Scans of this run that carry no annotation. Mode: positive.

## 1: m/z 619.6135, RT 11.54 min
{"peaks": [[311.2196, 100], [617.5104, 92], [617.4718, 57], [149.0969, 48], [581.4835, 39], [292.2036, 36], [291.1943, 35], [547.4144, 35], [365.2218, 34], [435.3081, 34], [421.2832, 33], [211.0605, 30], [493.3461, 30], [617.4221, 28]]}

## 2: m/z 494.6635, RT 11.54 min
{"peaks": [[455.3130, 100], [226.9517, 81], [362.9296, 70], [471.7991, 66], [242.2860, 59], [492.4252, 47], [478.4667, 46], [492.5517, 45], [492.2992, 39], [179.1389, 39], [253.2225, 39], [270.3206, 39], [335.1978, 38], [202.8986, 36]]}

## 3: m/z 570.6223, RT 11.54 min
{"peaks": [[251.1989, 100], [269.2130, 72], [226.9521, 66], [525.4492, 50], [526.4525, 38], [568.4232, 37], [252.2095, 36], [568.2951, 34], [129.9930, 30], [297.2420, 28], [363.9868, 27], [344.2118, 26], [494.8101, 26], [414.3488, 25]]}

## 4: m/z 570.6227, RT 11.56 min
{"peaks": [[233.1893, 100], [251.2003, 93], [252.2084, 67], [525.4521, 64], [269.2100, 50], [158.9658, 47], [226.9521, 47], [177.1625, 45], [430.9133, 44], [568.4605, 44], [234.1950, 42], [296.2951, 41], [270.2143, 40], [431.9232, 39]]}

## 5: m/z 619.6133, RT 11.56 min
{"peaks": [[617.4680, 100], [311.2183, 74], [548.4355, 44], [581.4792, 30], [549.4317, 28], [313.2765, 28], [617.3636, 26], [407.2752, 25], [521.3787, 25], [211.0587, 23], [493.3226, 23], [291.1931, 22], [216.9267, 22], [207.0983, 20]]}

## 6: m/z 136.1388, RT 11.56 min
{"peaks": [[121.0879, 100], [120.0820, 25], [107.0694, 10], [134.0953, 10], [122.0902, 9], [108.0779, 9], [92.0483, 9], [124.0890, 8], [66.9069, 8], [108.8529, 7], [120.9593, 7]]}

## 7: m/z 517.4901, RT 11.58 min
{"peaks": [[417.3305, 100], [515.4019, 59], [418.3394, 45], [443.3496, 40], [431.3459, 38], [235.0908, 35], [432.3546, 29], [514.4019, 24], [478.3750, 22], [514.5297, 21], [441.2935, 21], [444.3567, 20], [222.9962, 19], [485.2998, 19]]}

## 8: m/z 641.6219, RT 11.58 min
{"peaks": [[639.4045, 100], [164.9204, 12], [638.4369, 11], [333.1989, 10], [572.4440, 10], [403.2353, 9], [355.1883, 9], [262.1283, 8], [274.1997, 8], [639.5560, 8], [171.1048, 7], [611.4475, 7], [309.2733, 7], [333.1607, 7]]}

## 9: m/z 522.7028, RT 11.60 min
{"peaks": [[251.2010, 100], [312.3273, 97], [270.3162, 88], [520.5777, 78], [233.1880, 57], [242.2816, 36], [173.1332, 35], [354.3731, 31], [455.3141, 30], [503.3034, 30], [340.3528, 28], [519.8461, 27], [269.2083, 27], [271.3157, 27]]}

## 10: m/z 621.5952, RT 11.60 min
{"peaks": [[619.4275, 100], [519.3651, 75], [619.3741, 75], [520.3647, 58], [618.4656, 57], [619.4932, 56], [343.2224, 49], [581.4819, 34], [618.4326, 33], [520.5820, 30], [573.3701, 28], [540.3258, 27], [273.0773, 24], [521.3739, 24]]}

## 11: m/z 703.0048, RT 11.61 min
{"peaks": [[430.9144, 100], [226.9520, 49], [701.3871, 26], [635.4089, 25], [701.4807, 25], [634.4106, 21], [700.4697, 16], [634.8730, 16], [699.4996, 15], [698.9839, 15], [220.1322, 15], [636.4230, 15], [653.3937, 14], [158.9598, 14]]}

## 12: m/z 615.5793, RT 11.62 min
{"peaks": [[547.4311, 100], [548.4347, 55], [613.3427, 49], [549.4407, 21], [613.4410, 18], [291.1923, 15], [321.1618, 12], [481.2691, 10], [385.2488, 10], [545.4150, 10], [612.6116, 10], [163.1112, 9], [305.1759, 9], [327.3123, 9]]}

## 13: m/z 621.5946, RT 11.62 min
{"peaks": [[519.3617, 100], [619.5049, 66], [618.5142, 62], [619.4092, 59], [581.4796, 49], [207.0982, 44], [619.3649, 42], [619.4201, 42], [520.3687, 39], [583.4768, 32], [582.4846, 27], [618.4728, 25], [441.2331, 24], [259.1664, 22]]}

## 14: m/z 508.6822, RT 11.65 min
{"peaks": [[469.3277, 100], [506.5352, 93], [256.2680, 66], [284.2882, 64], [439.2294, 63], [492.5671, 63], [441.2918, 60], [467.3859, 57], [464.5372, 45], [422.1184, 44], [238.2517, 43], [490.4748, 42], [111.0454, 41], [488.4850, 41]]}

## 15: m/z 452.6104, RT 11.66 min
{"peaks": [[436.4937, 100], [218.9205, 64], [187.0557, 62], [437.4795, 59], [243.1247, 58], [261.1401, 58], [450.3578, 58], [438.3664, 55], [410.3705, 54], [127.0002, 53], [385.1393, 53], [185.0419, 51], [379.2151, 49], [450.2908, 47]]}

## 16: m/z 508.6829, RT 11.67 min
{"peaks": [[256.2956, 100], [506.5322, 96], [270.3145, 88], [469.3277, 75], [506.3422, 72], [506.9826, 70], [226.9512, 68], [416.4638, 66], [284.3378, 65], [465.4217, 65], [437.2375, 59], [505.5170, 59], [441.2953, 58], [506.3113, 57]]}

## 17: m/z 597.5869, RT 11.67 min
{"peaks": [[595.3813, 100], [251.1992, 20], [269.2094, 17], [177.1648, 15], [226.9518, 15], [233.1883, 11], [533.4610, 9], [252.2176, 9], [594.4896, 9], [594.6453, 8], [267.1391, 6], [595.8579, 6], [159.1159, 6], [284.8178, 6]]}

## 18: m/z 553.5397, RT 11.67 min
{"peaks": [[551.3531, 100], [508.5438, 60], [551.4792, 33], [551.6265, 29], [510.5693, 24], [509.5464, 19], [550.4532, 18], [550.6311, 17], [550.5813, 17], [233.1908, 17], [551.1823, 15], [550.4860, 14], [511.3902, 14], [254.2826, 13]]}

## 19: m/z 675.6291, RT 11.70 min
{"peaks": [[588.4556, 100], [435.2866, 97], [657.4800, 72], [672.5317, 69], [637.3965, 61], [589.4628, 60], [673.5302, 55], [605.4801, 53], [542.4472, 50], [672.5709, 47], [213.0667, 46], [606.5238, 45], [163.1191, 43], [543.4811, 43]]}

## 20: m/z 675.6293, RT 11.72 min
{"peaks": [[435.2820, 100], [634.4135, 90], [469.9245, 76], [673.5092, 68], [657.4681, 67], [605.4579, 63], [673.3964, 60], [588.4557, 59], [589.4584, 59], [135.0020, 57], [673.5580, 52], [441.3026, 50], [226.9480, 48], [607.4845, 47]]}

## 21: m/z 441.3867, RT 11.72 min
{"peaks": [[438.5020, 100], [439.5047, 89], [438.2398, 49], [439.2420, 26], [438.8122, 19], [242.2722, 15], [399.3688, 15], [167.0738, 14], [287.2471, 14], [214.2500, 13], [398.3594, 13], [245.1050, 13], [315.1515, 13], [269.2470, 12]]}

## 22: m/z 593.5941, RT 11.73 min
{"peaks": [[525.2878, 100], [591.4468, 92], [590.4442, 73], [173.0781, 43], [527.4073, 43], [464.5115, 42], [509.2711, 38], [590.3857, 38], [337.2352, 36], [226.9505, 34], [207.1137, 34], [530.3997, 34], [551.4801, 32], [135.0760, 31]]}

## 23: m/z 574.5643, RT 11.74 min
{"peaks": [[572.4382, 100], [571.4244, 95], [571.5034, 48], [571.3151, 46], [121.1143, 38], [572.5346, 38], [571.9340, 35], [531.4422, 34], [430.9035, 33], [572.4841, 32], [291.1912, 29], [553.4050, 28], [556.4560, 28], [510.3518, 27]]}

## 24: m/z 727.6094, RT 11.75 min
{"peaks": [[685.4332, 100], [226.9510, 65], [724.5078, 49], [657.3719, 46], [158.9658, 46], [725.4293, 45], [469.3050, 38], [686.4446, 35], [723.5037, 35], [122.0951, 31], [177.0903, 30], [217.1106, 30], [287.1457, 29], [147.0403, 29]]}

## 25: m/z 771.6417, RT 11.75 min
{"peaks": [[226.9515, 100], [498.9002, 31], [769.5601, 29], [430.9061, 26], [362.9314, 23], [461.2534, 22], [634.4043, 22], [768.6060, 22], [227.9526, 19], [105.0683, 16], [389.3168, 16], [634.8909, 15], [253.0114, 15], [703.4082, 15]]}

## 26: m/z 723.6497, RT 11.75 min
{"peaks": [[721.5519, 100], [686.4408, 94], [685.4377, 84], [469.2705, 69], [171.0656, 68], [720.5505, 57], [161.0591, 55], [721.4858, 52], [657.3602, 50], [658.3699, 49], [721.4235, 48], [414.3663, 46], [391.2248, 45], [444.3436, 44]]}

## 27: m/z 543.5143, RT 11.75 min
{"peaks": [[291.1915, 100], [443.3470, 80], [541.4302, 52], [251.2029, 36], [444.3520, 28], [457.3624, 28], [199.1789, 25], [245.1138, 24], [370.4320, 22], [269.1162, 21], [250.1930, 21], [279.2271, 20], [145.0470, 19], [465.2362, 19]]}

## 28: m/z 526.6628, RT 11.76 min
{"peaks": [[523.5984, 100], [340.3554, 84], [312.3253, 80], [524.6025, 53], [313.3307, 24], [341.3625, 23], [242.2813, 19], [522.5930, 17], [254.2855, 17], [294.3193, 16], [282.3145, 16], [241.2698, 14], [268.3001, 12], [251.1990, 12]]}

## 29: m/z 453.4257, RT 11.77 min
{"peaks": [[187.0364, 100], [451.3717, 24], [217.1225, 17], [369.7700, 16], [385.3033, 15], [111.0412, 15], [256.2947, 15], [315.1590, 12], [451.2230, 12], [373.1831, 12], [413.2414, 12], [186.9822, 11], [275.1691, 11], [188.0371, 11]]}

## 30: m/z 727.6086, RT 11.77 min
{"peaks": [[727.6028, 100], [686.4443, 76], [725.4896, 57], [723.5043, 54], [559.4080, 53], [269.1066, 52], [388.8696, 50], [322.8644, 48], [420.1095, 46], [725.5276, 43], [317.7039, 42], [398.2999, 42], [682.5862, 41], [407.3209, 40]]}

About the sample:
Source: Cyanobacteria
Instrument: maXis
Preparation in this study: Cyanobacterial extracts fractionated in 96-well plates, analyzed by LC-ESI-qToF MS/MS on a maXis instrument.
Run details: method: LC-ESI-qToF MS/MS, maXis
Study: Cyanobacteria
